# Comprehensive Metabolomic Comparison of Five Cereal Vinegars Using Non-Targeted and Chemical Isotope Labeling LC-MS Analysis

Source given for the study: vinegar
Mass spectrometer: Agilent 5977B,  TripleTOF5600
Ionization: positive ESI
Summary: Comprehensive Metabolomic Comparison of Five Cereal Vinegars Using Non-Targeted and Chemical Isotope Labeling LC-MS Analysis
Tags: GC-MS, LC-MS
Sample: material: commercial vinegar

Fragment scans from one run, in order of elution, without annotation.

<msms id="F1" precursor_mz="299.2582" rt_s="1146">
<mz>283.0542 267.0125 250.9813 192.9985 73.0469 250.9942 95.0880 81.0751 283.0335 118.9224 250.9673 55.0560 192.9826 137.0702</mz>
<abundance>1.00 0.63 0.61 0.36 0.31 0.25 0.23 0.19 0.17 0.17 0.16 0.15 0.14 0.12</abundance>
</msms>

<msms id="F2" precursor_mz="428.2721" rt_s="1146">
<mz>428.2716 74.0563</mz>
<abundance>1.00 0.05</abundance>
</msms>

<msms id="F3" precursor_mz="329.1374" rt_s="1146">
<mz>98.9835 163.0787 293.2026 283.1684 205.0862 80.9774 275.2008 257.1908 93.0669 147.0459 81.0727 133.0978 70.0681 275.2107</mz>
<abundance>1.00 0.49 0.45 0.45 0.43 0.36 0.16 0.16 0.14 0.12 0.09 0.08 0.06 0.05</abundance>
</msms>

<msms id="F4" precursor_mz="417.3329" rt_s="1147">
<mz>417.3364 400.3002 167.0705 107.0834 170.9988 191.0682 79.0529 72.0787 130.0570</mz>
<abundance>1.00 0.49 0.35 0.18 0.17 0.12 0.12 0.08 0.05</abundance>
</msms>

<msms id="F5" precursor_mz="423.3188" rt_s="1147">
<mz>423.3180 217.0529 149.0213</mz>
<abundance>1.00 0.03 0.02</abundance>
</msms>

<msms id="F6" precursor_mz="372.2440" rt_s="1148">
<mz>267.9976 356.0685 266.9981 372.2445 73.0483 250.9717 249.9861 222.1056 251.9696 265.0193 74.0470 282.0399 266.0154 223.1048</mz>
<abundance>1.00 0.74 0.39 0.30 0.26 0.26 0.26 0.20 0.16 0.11 0.10 0.09 0.09 0.09</abundance>
</msms>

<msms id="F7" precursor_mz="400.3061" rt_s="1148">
<mz>382.3025 169.0984 364.2882 88.0734 189.1338 122.0943 259.2109 60.0449</mz>
<abundance>1.00 0.30 0.22 0.16 0.16 0.13 0.09 0.09</abundance>
</msms>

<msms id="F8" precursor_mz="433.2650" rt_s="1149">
<mz>387.1892 387.2242 317.1733 149.0136 70.0717 93.0715 73.0453</mz>
<abundance>1.00 0.48 0.29 0.15 0.14 0.08 0.07</abundance>
</msms>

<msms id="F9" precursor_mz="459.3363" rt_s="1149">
<mz>381.3041 147.0587 441.3438 387.2228 359.1875 69.0694</mz>
<abundance>1.00 0.35 0.31 0.14 0.14 0.06</abundance>
</msms>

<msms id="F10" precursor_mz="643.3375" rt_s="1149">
<mz>291.1728 643.3452 417.1613 625.3373 194.1236 167.0679 194.1108</mz>
<abundance>1.00 0.72 0.22 0.18 0.10 0.09 0.05</abundance>
</msms>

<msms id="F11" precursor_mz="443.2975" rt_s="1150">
<mz>425.1733 86.1014 365.1374 383.2914 215.0800 381.1482 72.0847</mz>
<abundance>1.00 0.67 0.37 0.28 0.28 0.19 0.16</abundance>
</msms>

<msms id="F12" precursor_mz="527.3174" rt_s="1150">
<mz>527.3120 347.2626</mz>
<abundance>1.00 0.26</abundance>
</msms>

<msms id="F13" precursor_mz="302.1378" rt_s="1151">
<mz>189.0515 72.9397 91.0572</mz>
<abundance>1.00 0.14 0.05</abundance>
</msms>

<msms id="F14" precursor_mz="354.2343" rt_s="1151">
<mz>354.2332 284.0957 308.1532 209.0729 180.0842 294.8468 91.0498</mz>
<abundance>1.00 0.12 0.11 0.05 0.05 0.05 0.03</abundance>
</msms>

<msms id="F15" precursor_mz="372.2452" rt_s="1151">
<mz>267.9988 356.0653 251.9677 266.9961 282.0521 250.9685 73.0485 249.9888 266.0213 129.0563 74.0475 268.9807 354.1727 266.0073</mz>
<abundance>1.00 0.57 0.54 0.41 0.36 0.29 0.29 0.16 0.12 0.11 0.08 0.08 0.08 0.08</abundance>
</msms>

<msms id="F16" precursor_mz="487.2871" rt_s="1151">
<mz>355.2438 249.1108 469.2733 355.2278 111.0834</mz>
<abundance>1.00 0.84 0.57 0.50 0.28</abundance>
</msms>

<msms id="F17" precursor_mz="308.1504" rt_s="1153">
<mz>192.9727 133.9954 290.2159 86.0660 79.0572 176.0588 123.0796 107.0898</mz>
<abundance>1.00 0.62 0.61 0.33 0.32 0.24 0.20 0.19</abundance>
</msms>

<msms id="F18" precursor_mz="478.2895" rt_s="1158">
<mz>478.2921 365.2037 252.1167 319.1906 139.0293 460.2328 233.1311 206.1112 293.2144</mz>
<abundance>1.00 0.29 0.16 0.09 0.03 0.02 0.02 0.01 0.01</abundance>
</msms>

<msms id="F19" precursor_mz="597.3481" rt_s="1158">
<mz>279.2289 297.2397 333.2602 315.2528 261.2181 465.3106 195.1403 315.2376 243.2057 149.1349 81.0708 67.0539 113.0974 95.0872</mz>
<abundance>1.00 0.51 0.29 0.20 0.17 0.09 0.08 0.07 0.05 0.05 0.03 0.03 0.03 0.02</abundance>
</msms>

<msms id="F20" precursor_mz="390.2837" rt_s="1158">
<mz>357.0685 267.0029 268.9959 252.9578 73.0503 283.0478 155.1084 133.0977 354.2629 325.2420 123.1235 105.0717 107.0858 55.0571</mz>
<abundance>1.00 0.53 0.43 0.28 0.20 0.15 0.15 0.14 0.11 0.11 0.10 0.06 0.05 0.04</abundance>
</msms>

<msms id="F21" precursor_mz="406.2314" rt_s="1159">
<mz>406.2345 198.1056 190.9950 257.1850 120.0749</mz>
<abundance>1.00 0.18 0.08 0.06 0.02</abundance>
</msms>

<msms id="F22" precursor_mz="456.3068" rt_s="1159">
<mz>86.0981 245.1855 184.1335 212.1264 325.2094 99.0463 166.1229 194.1201 69.0713 366.2601 307.1927</mz>
<abundance>1.00 0.95 0.53 0.49 0.39 0.18 0.11 0.08 0.06 0.05 0.05</abundance>
</msms>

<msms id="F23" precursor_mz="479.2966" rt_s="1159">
<mz>366.2048 365.2133 253.1295 252.1336 211.0549 275.0965 233.1290 347.1892</mz>
<abundance>1.00 0.32 0.18 0.18 0.16 0.09 0.09 0.05</abundance>
</msms>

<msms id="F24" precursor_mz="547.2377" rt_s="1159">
<mz>501.2402 367.1837 333.1858 353.2023 501.2206 211.0621 333.1663 351.1752 385.1509 367.1650 331.1632 529.3074 407.1194 70.0633</mz>
<abundance>1.00 0.54 0.38 0.25 0.24 0.22 0.20 0.16 0.13 0.13 0.08 0.05 0.04 0.04</abundance>
</msms>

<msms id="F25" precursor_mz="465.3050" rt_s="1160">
<mz>279.2343 297.2453 261.2173 95.0835 315.2612 81.0737 67.0559 113.0967 151.1554 133.1030 243.2167 195.1304 119.0896 131.0880</mz>
<abundance>1.00 0.27 0.12 0.12 0.11 0.10 0.09 0.08 0.06 0.06 0.06 0.06 0.06 0.06</abundance>
</msms>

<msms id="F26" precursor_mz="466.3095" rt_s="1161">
<mz>280.2333 279.2225 133.1025 298.2446 448.3022 159.1192 67.0537 121.0673 151.1138</mz>
<abundance>1.00 0.66 0.23 0.14 0.11 0.10 0.09 0.06 0.03</abundance>
</msms>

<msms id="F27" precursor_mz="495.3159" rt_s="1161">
<mz>279.2307 297.2388 261.2236 315.2553 387.1696 209.1523 133.1030 477.2860 123.1093 67.0620</mz>
<abundance>1.00 0.82 0.25 0.18 0.09 0.08 0.07 0.06 0.05 0.04</abundance>
</msms>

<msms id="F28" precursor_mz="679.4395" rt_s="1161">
<mz>548.3427 407.2660 435.2517 679.4448 435.2707 548.3129 294.1782 199.1802 86.0956 435.2879 322.1746 351.2305 312.2790 661.4246</mz>
<abundance>1.00 0.58 0.49 0.47 0.32 0.22 0.19 0.18 0.16 0.14 0.13 0.09 0.08 0.07</abundance>
</msms>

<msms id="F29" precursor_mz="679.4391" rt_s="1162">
<mz>435.2594 548.3363 679.4461 407.2727 548.3627 520.3566 86.0976 199.1763 209.0888 607.3011 389.2579 322.1690 181.0955 253.0520</mz>
<abundance>1.00 0.94 0.82 0.69 0.46 0.27 0.23 0.17 0.16 0.13 0.08 0.07 0.07 0.06</abundance>
</msms>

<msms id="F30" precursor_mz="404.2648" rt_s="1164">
<mz>164.1124 235.0597 147.1210 305.2502 164.0994 131.0792 111.0082 90.0566</mz>
<abundance>1.00 0.80 0.63 0.30 0.22 0.20 0.18 0.16</abundance>
</msms>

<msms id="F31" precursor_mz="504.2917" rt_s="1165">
<mz>504.2916 214.1434 486.2770 357.2325 398.0907 314.2017 186.1500 86.0952</mz>
<abundance>1.00 0.15 0.14 0.09 0.08 0.07 0.06 0.02</abundance>
</msms>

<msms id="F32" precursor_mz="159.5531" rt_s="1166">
<mz>72.9377 55.9372 71.9304 56.9442 113.9569 71.9558 56.9741 60.9916 89.9295 68.9690</mz>
<abundance>1.00 0.36 0.20 0.14 0.08 0.07 0.05 0.04 0.04 0.02</abundance>
</msms>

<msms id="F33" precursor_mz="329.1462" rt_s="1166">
<mz>98.9844 79.0509 135.1151 293.1710 77.0363 173.0981 119.0834 275.1983 147.1133 80.9722 143.0875 129.0561 107.0898 232.0915</mz>
<abundance>1.00 0.28 0.28 0.27 0.21 0.19 0.17 0.16 0.16 0.14 0.11 0.11 0.10 0.10</abundance>
</msms>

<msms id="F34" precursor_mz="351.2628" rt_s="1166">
<mz>333.2593 70.0656 333.1810 304.2259 101.0581 190.0892 55.0590 163.0689 162.0876 151.0775 134.9955 275.1597 135.0750 135.0849</mz>
<abundance>1.00 0.98 0.71 0.61 0.39 0.32 0.32 0.30 0.30 0.29 0.27 0.26 0.18 0.18</abundance>
</msms>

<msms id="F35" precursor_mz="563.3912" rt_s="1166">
<mz>479.3448 563.3903 509.3516 545.3875 545.3645 527.3373 527.3806 479.3695 461.3235 509.3221 366.2943 353.2171 150.0912 545.3467</mz>
<abundance>1.00 0.56 0.32 0.27 0.20 0.16 0.11 0.10 0.08 0.07 0.07 0.06 0.04 0.04</abundance>
</msms>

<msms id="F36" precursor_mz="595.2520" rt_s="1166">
<mz>256.0723 367.1113 239.0422 367.0874 211.0442 549.1629 211.0587 339.1137 357.0771 480.1827 480.2074 183.0573 257.0589 480.1595</mz>
<abundance>1.00 0.67 0.66 0.26 0.24 0.19 0.19 0.15 0.14 0.12 0.12 0.06 0.03 0.03</abundance>
</msms>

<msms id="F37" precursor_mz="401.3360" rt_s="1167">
<mz>401.3394 365.3180 320.1428 383.3167 366.3045 269.2313 252.1885 72.0817 383.2325 159.1203 366.2897 237.0487</mz>
<abundance>1.00 0.38 0.36 0.20 0.19 0.16 0.16 0.16 0.13 0.08 0.06 0.05</abundance>
</msms>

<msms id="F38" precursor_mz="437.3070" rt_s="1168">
<mz>91.0560 279.2279 383.2684 261.2224 150.0238 383.2919 419.2866 95.0886 365.2668 173.1358 79.0572 121.0620</mz>
<abundance>1.00 0.72 0.71 0.47 0.44 0.42 0.30 0.28 0.28 0.19 0.13 0.08</abundance>
</msms>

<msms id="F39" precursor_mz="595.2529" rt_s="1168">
<mz>256.0707 367.1022 480.1781 211.0478 239.0440 339.1062 595.2449 463.1848 239.0278 229.1506 116.0681 183.0583 480.2027</mz>
<abundance>1.00 0.87 0.46 0.41 0.25 0.13 0.10 0.09 0.05 0.05 0.03 0.03 0.02</abundance>
</msms>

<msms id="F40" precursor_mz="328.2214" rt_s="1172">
<mz>282.1358 168.0540 153.0656 93.0686 77.0400 154.0625 59.0523</mz>
<abundance>1.00 0.44 0.42 0.41 0.30 0.21 0.07</abundance>
</msms>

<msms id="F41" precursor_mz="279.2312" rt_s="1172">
<mz>149.0231 201.0471 121.0286 65.0411 93.0347 67.0562 77.0403 173.0507</mz>
<abundance>1.00 0.18 0.12 0.04 0.04 0.02 0.02 0.02</abundance>
</msms>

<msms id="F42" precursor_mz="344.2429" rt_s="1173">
<mz>327.0794 153.1274 135.1161 171.1352 67.0569 309.2180 152.0641 91.0578 215.0293 69.0353 57.0343 171.1439 69.0745 107.0896</mz>
<abundance>1.00 0.70 0.35 0.27 0.18 0.15 0.14 0.13 0.12 0.07 0.06 0.05 0.05 0.04</abundance>
</msms>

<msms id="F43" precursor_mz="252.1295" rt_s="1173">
<mz>223.0999 181.0494 110.9737 237.1062 209.0843 133.0277 56.9668 104.9997 165.0554 82.9843 79.0547 139.0460 56.9748 160.0740</mz>
<abundance>1.00 0.41 0.38 0.38 0.35 0.28 0.28 0.25 0.23 0.22 0.22 0.22 0.21 0.15</abundance>
</msms>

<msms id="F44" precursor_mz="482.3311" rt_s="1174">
<mz>279.2308 297.2333 297.2491 149.1279 209.1456 315.2668 333.2641 315.2502 464.2525 482.3325 261.2105 67.0557 195.1452 333.2453</mz>
<abundance>1.00 0.49 0.27 0.17 0.14 0.13 0.11 0.10 0.09 0.06 0.06 0.05 0.05 0.05</abundance>
</msms>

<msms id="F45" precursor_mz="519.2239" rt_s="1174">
<mz>387.1827 369.1719 351.1568 281.0479 349.1421 287.0918 387.1537 369.1468 225.0600 237.0606 411.2014 333.1307 147.0663 241.0843</mz>
<abundance>1.00 0.59 0.47 0.24 0.13 0.13 0.12 0.11 0.08 0.07 0.07 0.04 0.04 0.04</abundance>
</msms>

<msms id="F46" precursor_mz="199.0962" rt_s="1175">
<mz>199.0939 142.0215 143.0274 77.0400 69.0692 115.0523 70.0668 68.0293 84.9567 129.0128 57.0716</mz>
<abundance>1.00 0.62 0.51 0.31 0.26 0.20 0.16 0.12 0.09 0.05 0.04</abundance>
</msms>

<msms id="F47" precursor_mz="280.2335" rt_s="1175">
<mz>150.0256 149.0232 202.0461 201.0473 122.0378 65.0406 121.0321 93.0341 77.0361 172.0725 86.0961 201.0310 98.9784</mz>
<abundance>1.00 0.93 0.22 0.19 0.09 0.06 0.06 0.06 0.06 0.04 0.04 0.03 0.02</abundance>
</msms>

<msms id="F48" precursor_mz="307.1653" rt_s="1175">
<mz>164.1060 146.0977 136.1137 279.1631 122.9755 108.0430 219.9858 307.1691 82.9894 147.0414 109.1046 69.0694 80.0630 68.0508</mz>
<abundance>1.00 0.60 0.55 0.21 0.20 0.18 0.15 0.13 0.13 0.12 0.12 0.09 0.09 0.08</abundance>
</msms>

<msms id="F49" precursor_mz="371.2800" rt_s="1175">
<mz>266.9985 250.9669 355.0691 73.0487 248.9913 281.0499 265.0173 222.9365 268.9821 129.0517 206.9925 133.0130 207.0325 205.0109</mz>
<abundance>1.00 0.49 0.38 0.29 0.24 0.18 0.18 0.09 0.09 0.07 0.07 0.07 0.06 0.06</abundance>
</msms>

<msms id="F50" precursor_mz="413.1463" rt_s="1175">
<mz>292.1006 167.0614 310.1232 140.0511 264.1159 395.2299 367.1585 195.0580 367.1761 211.0681 153.1329</mz>
<abundance>1.00 0.90 0.78 0.21 0.20 0.18 0.13 0.12 0.08 0.03 0.03</abundance>
</msms>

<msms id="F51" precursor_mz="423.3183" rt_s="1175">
<mz>97.0934 230.1509 181.0712 144.0882</mz>
<abundance>1.00 0.39 0.34 0.30</abundance>
</msms>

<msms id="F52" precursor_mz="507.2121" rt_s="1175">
<mz>507.2146 347.0957 461.2127 275.0753 489.1754 349.1218 273.0859</mz>
<abundance>1.00 0.16 0.10 0.08 0.08 0.07 0.06</abundance>
</msms>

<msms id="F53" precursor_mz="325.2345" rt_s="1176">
<mz>325.2350 98.9734 107.0897 71.9582</mz>
<abundance>1.00 0.06 0.02 0.02</abundance>
</msms>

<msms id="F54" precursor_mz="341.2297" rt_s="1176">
<mz>198.0825 170.0982 181.0673 165.0634 198.0982 168.0829 229.0441 152.0650 105.0732 121.1061 247.0559 250.0603 215.1108 155.0739</mz>
<abundance>1.00 0.76 0.74 0.68 0.63 0.61 0.56 0.49 0.43 0.41 0.37 0.33 0.31 0.20</abundance>
</msms>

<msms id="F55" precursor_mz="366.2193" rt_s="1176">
<mz>366.2160 237.1245 236.1187 280.1824 254.0896 250.1370 348.2152 167.0650 279.1876 156.0844 274.1466 197.1062 181.0796 168.0777</mz>
<abundance>1.00 0.17 0.17 0.15 0.06 0.05 0.04 0.04 0.04 0.03 0.02 0.02 0.02 0.02</abundance>
</msms>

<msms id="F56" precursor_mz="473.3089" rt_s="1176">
<mz>473.3087 383.2769 357.1717 269.1296</mz>
<abundance>1.00 0.71 0.06 0.03</abundance>
</msms>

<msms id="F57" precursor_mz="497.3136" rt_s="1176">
<mz>497.3082 244.1042</mz>
<abundance>1.00 0.03</abundance>
</msms>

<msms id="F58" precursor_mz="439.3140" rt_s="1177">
<mz>439.3136 421.2713 171.0955 253.0587 393.1182 181.0788</mz>
<abundance>1.00 0.10 0.03 0.03 0.01 0.01</abundance>
</msms>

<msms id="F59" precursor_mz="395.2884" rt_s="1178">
<mz>377.2717 337.1898 377.2282</mz>
<abundance>1.00 0.47 0.25</abundance>
</msms>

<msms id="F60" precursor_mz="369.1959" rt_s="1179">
<mz>369.1943 225.0826 177.0555 351.1809 281.1435 181.0597 334.2441 263.1261 351.2555 333.2561 151.0799 163.0777 145.0298 129.0752</mz>
<abundance>1.00 0.45 0.16 0.12 0.12 0.11 0.10 0.08 0.08 0.08 0.07 0.05 0.05 0.05</abundance>
</msms>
